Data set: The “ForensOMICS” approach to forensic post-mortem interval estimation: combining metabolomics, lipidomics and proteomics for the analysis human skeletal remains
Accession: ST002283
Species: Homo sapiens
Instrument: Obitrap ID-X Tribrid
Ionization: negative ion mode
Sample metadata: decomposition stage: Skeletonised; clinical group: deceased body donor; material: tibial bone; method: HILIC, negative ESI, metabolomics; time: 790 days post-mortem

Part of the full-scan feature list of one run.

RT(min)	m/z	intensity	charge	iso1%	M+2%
2.23	463.305	2.3e4	-	-	-
2.24	430.352	4.3e4	-	-	-
2.24	604.869	4.1e4	-	-	-
2.24	718.436	3.9e4	1	56	-
2.24	737.483	2.8e4	-	-	-
2.24	394.890	2.7e4	3	76	-
2.24	666.840	2.3e4	-	-	-
2.25	715.003	1.0e5	1	18	-
2.25	536.882	4.2e4	-	-	-
2.25	517.298	4.0e4	-	-	-
2.25	521.386	3.3e4	1	40	-
2.25	445.220	2.4e4	-	-	-
2.25	591.373	2.2e4	-	-	-
2.26	530.865	2.9e4	-	-	-
2.26	479.336	2.4e4	-	-	-
2.27	730.998	7.8e4	1	33	-
2.27	560.347	4.2e4	-	-	-
2.28	680.439	4.4e4	1	41	-
2.28	537.414	4.2e4	1	46	-
2.28	725.425	2.4e4	-	-	-
2.28	510.340	2.3e4	-	-	-
2.29	445.258	7.9e4	-	-	-
2.29	668.384	5.6e4	-	-	-
2.30	460.305	1.0e5	1	28	-
2.30	370.295	4.6e4	1	33	-
2.30	475.342	3.0e4	1	38	-
2.30	455.315	2.8e4	-	-	-
2.30	497.271	2.8e4	-	-	-
2.30	366.300	2.8e4	-	-	-
2.30	773.445	2.8e4	-	-	-
2.30	373.212	2.5e4	-	-	-
2.30	428.315	2.4e4	-	-	-
2.32	361.212	4.3e4	-	-	-
2.32	380.315	3.6e4	-	-	-
2.32	458.199	3.4e4	-	-	-
2.32	463.342	3.0e4	-	-	-
2.35	507.119	6.6e4	1	40	30
2.35	383.145	3.0e4	-	-	-
2.35	525.323	2.8e4	-	-	-
2.35	497.091	2.7e4	-	-	-
2.35	649.414	2.6e4	-	-	-
2.36	477.360	1.2e5	1	35	-
2.36	605.440	4.9e4	1	47	-
2.36	353.305	4.5e4	-	-	-
2.36	529.279	2.6e4	-	-	-
2.36	370.258	2.4e4	-	-	-
2.36	747.427	2.3e4	-	-	-
2.37	1049.002	2.8e4	-	-	-
2.38	391.251	7.1e4	1	27	29
2.39	653.403	1.2e5	1	53	-
2.39	669.456	6.2e4	1	50	-
2.39	394.331	3.7e4	1	32	-
2.40	457.315	3.6e4	-	-	-
2.40	449.060	3.5e4	-	-	-
2.40	572.851	2.4e4	-	-	-
2.41	412.121	5.1e4	-	-	-
2.41	650.866	4.5e4	-	-	-
2.41	815.402	4.0e4	1	51	-
2.41	769.411	3.8e4	-	-	-
2.41	553.329	3.1e4	-	-	-
2.41	657.136	2.3e4	-	-	-
2.42	530.368	6.7e4	-	-	-
2.42	506.332	3.9e4	-	-	-
2.42	619.404	3.8e4	-	-	-
2.43	547.359	5.3e4	-	-	-
2.43	448.062	5.2e4	-	-	-
2.43	540.329	4.1e4	1	38	-
2.43	452.276	3.3e4	-	-	-
2.43	733.134	2.9e4	-	-	-
2.43	781.456	2.9e4	-	-	-
2.43	508.874	2.7e4	-	-	-
2.43	473.325	2.3e4	-	-	-
2.44	379.320	7.6e4	-	-	-
2.44	697.407	2.7e4	-	-	-
2.45	453.357	1.0e5	1	27	-
2.45	730.328	5.1e4	-	-	-
2.45	443.347	4.7e4	1	32	-
2.45	731.439	6.3e4	-	-	-
2.45	773.375	3.7e4	1	68	-
2.45	566.344	3.4e4	1	57	-
2.45	642.376	3.4e4	-	-	-
2.45	727.387	2.5e4	-	-	-
2.45	599.326	2.5e4	-	-	-
2.45	507.332	2.4e4	-	-	-
2.46	679.417	1.1e5	1	38	43
2.46	576.428	4.9e4	1	53	-
2.46	803.422	4.5e4	1	58	-
2.46	404.289	3.0e4	-	-	-
2.46	757.432	2.8e4	-	-	-
2.46	707.438	2.4e4	-	-	-
2.47	573.196	5.9e4	1	43	-
2.47	619.186	4.6e4	1	52	-
2.47	522.200	4.2e4	-	-	-
2.47	615.347	2.4e4	-	-	-
2.48	589.445	5.1e4	1	48	-
2.48	459.204	4.5e4	-	-	-
2.48	643.439	3.2e4	-	-	-
2.48	578.867	3.1e4	-	-	-
2.48	544.220	3.0e4	-	-	-
2.48	687.430	2.3e4	-	-	-
2.49	441.193	7.3e4	1	35	18
2.49	684.423	3.6e4	-	-	-
2.49	439.305	3.5e4	-	-	-
2.49	401.924	2.3e4	-	-	-
2.50	495.181	6.5e4	-	-	-
2.50	709.451	5.6e4	-	-	-
2.50	706.436	3.8e4	-	-	-
2.50	390.284	3.6e4	-	-	-
2.50	691.449	3.0e4	-	-	-
2.51	607.456	1.1e5	1	45	-
2.51	773.412	1.0e5	1	62	-
2.51	353.141	8.5e4	1	23	-
2.51	772.374	6.9e4	-	-	-
2.51	727.423	5.5e4	1	36	-
2.51	536.197	5.1e4	-	-	-
2.51	585.490	3.9e4	-	-	-
2.51	684.338	3.7e4	-	-	-
2.51	806.623	3.6e4	-	-	-
2.51	355.320	3.0e4	-	-	-
2.51	661.502	2.9e4	-	-	-
2.51	407.275	2.6e4	-	-	-
2.51	368.888	2.4e4	-	-	-
2.52	676.425	9.3e4	1	34	-
2.52	637.502	5.7e4	1	46	-
2.52	422.326	5.4e4	1	38	-
2.52	369.084	5.1e4	-	-	-
2.52	553.034	4.2e4	1	50	34
2.52	485.346	3.3e4	-	-	-
2.52	467.372	2.7e4	-	-	-
2.52	640.838	2.5e4	-	-	-
2.52	519.388	2.3e4	-	-	-
2.53	409.291	2.3e4	-	-	-
2.55	387.285	4.1e4	-	-	-
2.55	698.445	3.7e4	-	-	-
2.55	848.997	2.8e4	-	-	-
2.55	367.085	2.8e4	-	-	-
2.56	524.334	5.1e4	1	29	-
2.56	558.304	2.3e4	-	-	-
2.57	379.156	6.1e4	1	23	-
2.57	530.350	3.0e4	-	-	-
2.57	1115.035	2.7e4	-	-	-
2.57	748.647	2.6e4	-	-	-
2.57	559.471	2.4e4	-	-	-
2.57	588.352	2.3e4	-	-	-
2.57	506.289	2.3e4	-	-	-
2.58	499.362	8.3e4	1	28	-
2.58	611.506	5.8e4	1	36	-
2.58	433.330	4.3e4	-	-	-
2.58	406.344	3.8e4	-	-	-
2.58	515.335	3.5e4	-	-	-
2.58	551.373	3.5e4	1	50	-
2.58	650.607	3.3e4	-	-	-
2.58	725.592	3.1e4	1	61	-
2.58	484.360	2.9e4	-	-	-
2.58	542.352	2.6e4	-	-	-
2.58	464.282	2.6e4	-	-	-
2.58	414.357	2.6e4	-	-	-
2.59	355.284	4.1e4	-	-	-
2.59	552.348	4.0e4	1	46	-
2.60	381.336	1.1e5	1	26	-
2.60	571.109	5.1e4	-	-	-
2.60	488.892	2.2e4	-	-	-
2.61	648.392	8.5e4	-	-	-
2.61	531.328	7.4e4	1	36	-
2.61	511.308	6.2e4	-	-	-
2.61	353.182	5.8e4	1	21	-
2.61	526.349	5.8e4	-	-	-
2.61	795.614	5.5e4	1	58	-
2.61	491.339	5.0e4	-	-	-
2.61	379.320	3.7e4	-	-	-
2.61	549.417	3.3e4	-	-	-
2.61	573.107	3.3e4	1	55	-
2.61	531.370	3.2e4	-	-	-
2.61	762.477	3.0e4	1	65	-
2.61	469.294	2.6e4	-	-	-
2.61	909.701	2.6e4	1	73	-
2.62	419.351	1.0e5	1	27	-
2.62	389.264	5.7e4	1	30	-
2.62	436.281	4.2e4	1	27	-
2.62	552.461	3.7e4	-	-	-
2.62	572.110	3.3e4	-	-	-
2.62	525.377	2.9e4	-	-	-
2.63	697.391	1.0e5	1	36	-
2.63	362.245	6.1e4	1	36	33
2.63	436.876	2.9e4	-	-	-
2.63	722.497	2.4e4	-	-	-
2.64	386.289	6.8e4	-	-	-
2.64	708.470	4.7e4	1	45	-
2.64	485.067	3.6e4	-	-	-
2.64	362.290	3.3e4	-	-	-
2.65	663.518	4.5e4	1	48	-
2.65	416.299	2.6e4	-	-	-
2.65	584.823	2.6e4	-	-	-
2.65	503.375	2.5e4	-	-	-
2.65	557.106	2.4e4	-	-	-
2.66	485.289	9.8e4	1	25	-
2.66	609.471	8.1e4	1	39	-
2.66	376.260	2.9e4	-	-	-
2.66	576.861	2.3e4	-	-	-
2.67	552.365	2.9e4	-	-	-
2.67	481.388	2.4e4	-	-	-
2.68	559.344	8.7e4	-	-	-
2.69	352.263	3.3e4	-	-	-
2.69	504.864	2.8e4	-	-	-
2.69	631.403	2.3e4	1	49	-
2.70	605.335	2.7e4	-	-	-
2.71	380.861	2.4e4	-	-	-
2.71	472.238	2.3e4	-	-	-
2.71	832.943	2.3e4	-	-	-
2.72	774.376	2.4e4	-	-	-
2.73	419.275	3.1e4	1	38	-
2.73	485.332	2.6e4	-	-	-
2.73	418.131	2.3e4	-	-	-
2.74	595.492	8.6e4	1	37	-
2.74	697.487	2.2e4	-	-	-
2.75	724.809	2.6e4	-	-	-
2.77	731.329	2.8e4	-	-	-
2.77	667.372	2.7e4	-	-	-
2.77	491.249	2.4e4	-	-	-
2.78	416.282	1.0e5	-	-	-
2.78	521.081	7.4e4	1	44	25
2.78	403.321	6.0e4	1	31	-
2.78	482.955	5.8e4	-	-	-
2.78	473.304	4.2e4	-	-	-
2.78	543.366	4.1e4	-	-	-
2.78	556.879	2.4e4	-	-	-
2.79	875.526	8.2e4	1	71	-
2.79	988.985	6.4e4	-	-	-
2.79	589.445	5.8e4	1	41	-
2.79	993.590	5.6e4	1	65	-
2.79	561.377	4.8e4	-	-	-
2.79	570.385	4.7e4	-	-	-
2.79	487.305	4.1e4	-	-	-
2.79	468.342	3.9e4	-	-	-
2.79	983.561	2.8e4	-	-	-
2.79	462.299	2.8e4	-	-	-
2.79	450.991	2.7e4	-	-	-
2.79	501.145	2.6e4	-	-	-
2.79	625.448	2.6e4	-	-	-
2.79	685.422	2.3e4	-	-	-
2.79	544.277	2.2e4	-	-	-
2.80	482.331	9.6e4	-	-	-
2.80	648.368	9.4e4	1	58	-
2.80	663.537	8.2e4	1	52	-
2.80	873.512	7.5e4	1	61	-
2.80	772.483	7.3e4	1	61	-
2.80	805.620	7.0e4	-	-	-
2.80	402.284	6.8e4	-	-	-
2.80	374.290	6.7e4	-	-	-
2.80	499.348	5.8e4	-	-	-
2.80	606.322	5.7e4	1	55	-
2.80	392.255	5.4e4	-	-	-
2.80	553.394	5.2e4	1	35	-
2.80	489.321	5.0e4	1	41	80
2.80	353.304	4.7e4	-	-	-
2.80	357.162	4.7e4	-	-	-
2.80	394.306	4.3e4	-	-	-
2.80	859.533	4.1e4	1	75	-
2.80	627.403	3.8e4	1	44	-
2.80	464.833	3.6e4	-	-	-
2.80	1067.011	3.2e4	-	-	-
2.80	554.368	3.2e4	-	-	-
2.80	366.086	3.1e4	-	-	-
2.80	793.112	2.9e4	-	-	-
2.80	371.235	2.9e4	-	-	-
2.80	441.160	2.7e4	-	-	-
2.80	600.811	2.7e4	-	-	-
2.80	364.261	2.5e4	-	-	-
2.80	486.949	2.4e4	-	-	-
2.81	483.326	1.1e5	-	-	-
2.81	395.264	1.1e5	-	-	-
2.81	440.283	1.1e5	-	-	-
2.81	731.438	1.0e5	1	42	-
2.81	763.573	8.1e4	-	-	-
2.81	594.392	7.3e4	1	35	-
2.81	353.162	7.2e4	1	17	-
2.81	536.197	6.7e4	-	-	-
2.81	404.290	6.5e4	-	-	-
2.81	659.544	6.1e4	-	-	-
2.81	722.486	6.0e4	1	38	-
2.81	644.380	4.8e4	1	40	-
2.81	1113.016	4.2e4	-	-	-
2.81	377.294	3.9e4	-	-	-
2.81	362.939	3.8e4	-	-	-
2.81	533.289	3.6e4	-	-	-
2.81	657.138	3.6e4	-	-	-
2.81	431.315	3.4e4	-	-	-
2.81	450.331	3.3e4	-	-	-
2.81	807.620	3.1e4	-	-	-
2.81	413.265	3.1e4	-	-	-
2.81	489.341	3.0e4	-	-	-
2.81	754.546	2.9e4	-	-	-
2.81	718.364	2.8e4	-	-	-
2.81	411.296	2.8e4	-	-	-
2.81	777.623	2.8e4	-	-	-
2.81	480.958	2.8e4	-	-	-
2.81	551.378	2.7e4	-	-	-
2.81	877.660	2.7e4	-	-	-
2.81	797.580	2.6e4	1	73	-
2.81	476.157	2.6e4	-	-	-
2.81	1112.007	2.6e4	-	-	-
2.81	519.369	2.6e4	-	-	-
2.82	374.131	1.1e5	1	34	35
2.82	701.591	8.2e4	1	57	-
2.82	384.873	7.4e4	-	-	-
2.82	589.151	4.8e4	-	-	-
2.82	684.423	4.6e4	-	-	-
2.82	725.126	4.3e4	-	-	-
2.82	396.846	3.5e4	-	-	-
2.82	530.932	3.4e4	-	-	-
2.82	428.299	3.3e4	-	-	-
2.82	397.306	2.8e4	-	-	-
2.82	542.839	2.8e4	-	-	-
2.82	577.445	2.6e4	-	-	-
2.82	687.430	2.5e4	-	-	-
2.83	526.865	1.0e5	-	-	-
2.83	527.288	8.8e4	1	41	-
2.83	469.127	7.9e4	1	20	-
2.83	582.878	7.8e4	-	-	-
2.83	520.848	7.1e4	-	-	-
2.83	594.852	7.0e4	-	-	-
2.83	423.144	4.7e4	-	-	-
2.83	472.329	4.7e4	1	26	-
2.83	410.292	4.1e4	-	-	-
2.83	569.382	4.0e4	-	-	-
2.83	625.260	3.6e4	-	-	-
2.83	400.907	3.5e4	-	-	-
2.83	396.204	3.4e4	-	-	-
2.83	475.155	3.1e4	-	-	-
2.83	474.156	2.9e4	-	-	-
2.83	375.208	2.9e4	-	-	-
2.83	730.826	2.7e4	-	-	-
2.83	379.920	2.5e4	-	-	-
2.83	485.267	2.2e4	-	-	-
2.84	564.263	1.1e5	-	-	-
2.84	600.373	8.5e4	1	39	-
2.84	591.388	7.9e4	1	46	-
2.84	452.860	7.3e4	-	-	-
2.84	764.576	7.0e4	1	40	-
2.84	588.836	6.9e4	-	-	-
2.84	397.087	6.7e4	1	34	-
2.84	618.351	6.2e4	-	-	-
2.84	484.329	6.1e4	-	-	-
2.84	827.489	5.5e4	-	-	-
2.84	431.190	5.4e4	-	-	-
2.84	652.464	5.4e4	1	67	-
2.84	1111.002	5.3e4	-	-	-
2.84	662.840	5.2e4	-	-	-
2.84	374.316	4.7e4	-	-	-
2.84	409.289	4.7e4	-	-	-
2.84	561.302	4.3e4	1	49	-
2.84	532.823	4.2e4	-	-	-
2.84	612.389	4.2e4	-	-	-
2.84	477.323	4.2e4	-	-	-
2.84	375.256	4.2e4	-	-	-
2.84	477.156	4.1e4	-	-	-
2.84	495.362	3.8e4	-	-	-
2.84	505.334	3.6e4	-	-	-
2.84	852.633	3.5e4	-	-	-
2.84	577.394	3.3e4	-	-	-
2.84	632.491	3.3e4	-	-	-
2.84	471.157	3.3e4	-	-	-
2.84	391.250	3.3e4	-	-	-
2.84	359.261	3.0e4	-	-	-
2.84	537.200	2.9e4	-	-	-
2.84	521.164	2.9e4	-	-	-
2.84	587.360	2.8e4	-	-	-
2.84	379.351	2.8e4	-	-	-
2.84	474.851	2.8e4	-	-	-
2.84	440.355	2.5e4	-	-	-
2.84	510.351	2.4e4	-	-	-
2.84	388.305	2.3e4	-	-	-
2.84	605.472	2.3e4	-	-	-
2.84	807.426	2.2e4	-	-	-
2.85	537.487	1.1e5	1	41	-
2.85	579.410	1.1e5	1	44	-
2.85	411.268	9.0e4	1	28	-
2.85	397.330	7.2e4	1	31	-
2.85	441.279	6.8e4	1	38	-
2.85	469.284	5.9e4	-	-	-
2.85	806.623	4.7e4	-	-	-
2.85	616.505	4.6e4	-	-	-
2.85	396.257	4.4e4	-	-	-
2.85	471.379	4.2e4	-	-	-
2.85	572.341	4.1e4	-	-	-
2.85	686.427	4.1e4	-	-	-
2.85	596.400	4.0e4	-	-	-
2.85	689.392	3.9e4	-	-	-
2.85	386.289	3.3e4	-	-	-
2.85	643.524	3.1e4	-	-	-
2.85	620.408	3.0e4	-	-	-
2.85	379.320	2.8e4	-	-	-
2.85	642.434	2.7e4	-	-	-
2.85	678.478	2.6e4	-	-	-
2.85	774.485	2.5e4	-	-	-
2.86	454.396	8.8e4	1	22	-
2.86	683.421	7.4e4	-	-	-
2.86	586.358	3.9e4	-	-	-
2.86	503.372	3.6e4	-	-	-
2.86	559.305	3.4e4	-	-	-
